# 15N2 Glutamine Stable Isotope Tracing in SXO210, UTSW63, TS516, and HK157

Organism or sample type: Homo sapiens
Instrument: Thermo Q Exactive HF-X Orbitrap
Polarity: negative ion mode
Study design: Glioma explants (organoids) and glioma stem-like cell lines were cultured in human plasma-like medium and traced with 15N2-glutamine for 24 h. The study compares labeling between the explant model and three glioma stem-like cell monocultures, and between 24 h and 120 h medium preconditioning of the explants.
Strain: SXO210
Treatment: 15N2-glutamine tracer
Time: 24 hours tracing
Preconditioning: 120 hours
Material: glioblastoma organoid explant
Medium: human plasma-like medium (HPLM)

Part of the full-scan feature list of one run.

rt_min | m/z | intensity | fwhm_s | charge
1.11 | 804.294 | 9.0e5 | 5 | -
1.11 | 367.359 | 8.9e5 | 11 | -
1.11 | 768.313 | 7.9e5 | 9 | -
1.11 | 270.102 | 7.3e5 | 8 | -
1.11 | 459.327 | 7.2e5 | 7 | -
1.11 | 703.553 | 6.6e5 | 5 | -
1.11 | 117.929 | 5.3e5 | 9 | -
1.11 | 536.505 | 5.2e5 | 9 | -
1.11 | 186.114 | 5.0e5 | 5 | -
1.11 | 445.369 | 4.9e5 | 5 | -
1.11 | 132.868 | 4.4e5 | 12 | -
1.11 | 93.035 | 4.1e5 | 14 | -
1.11 | 167.024 | 3.9e5 | 51 | -
1.11 | 352.323 | 3.7e5 | 10 | -
1.11 | 250.145 | 2.8e5 | 9 | -
1.11 | 240.059 | 2.2e5 | 7 | -
1.11 | 225.150 | 2.2e5 | 10 | -
1.13 | 799.552 | 1.0e6 | 6 | -
1.13 | 218.986 | 9.8e5 | 14 | -
1.13 | 225.008 | 9.4e5 | 8 | -
1.13 | 277.185 | 8.8e5 | 12 | -
1.13 | 353.216 | 8.8e5 | 6 | -
1.13 | 397.227 | 8.5e5 | 8 | -
1.13 | 843.520 | 8.4e5 | 6 | 1
1.13 | 285.223 | 8.0e5 | 5 | -
1.13 | 138.941 | 7.9e5 | 3 | -
1.13 | 291.200 | 7.6e5 | 11 | -
1.13 | 255.224 | 7.5e5 | 7 | -
1.13 | 562.521 | 7.5e5 | 5 | -
1.13 | 498.322 | 7.2e5 | 9 | -
1.13 | 96.960 | 7.2e5 | 7 | -
1.13 | 323.169 | 7.1e5 | 9 | -
1.13 | 845.535 | 6.9e5 | 6 | -
1.13 | 477.290 | 6.8e5 | 8 | -
1.13 | 323.190 | 6.2e5 | 7 | -
1.13 | 381.232 | 6.1e5 | 11 | -
1.13 | 254.249 | 6.0e5 | 10 | -
1.13 | 124.007 | 5.8e5 | 6 | -
1.13 | 118.993 | 5.4e5 | 15 | -
1.13 | 767.488 | 5.3e5 | 8 | -
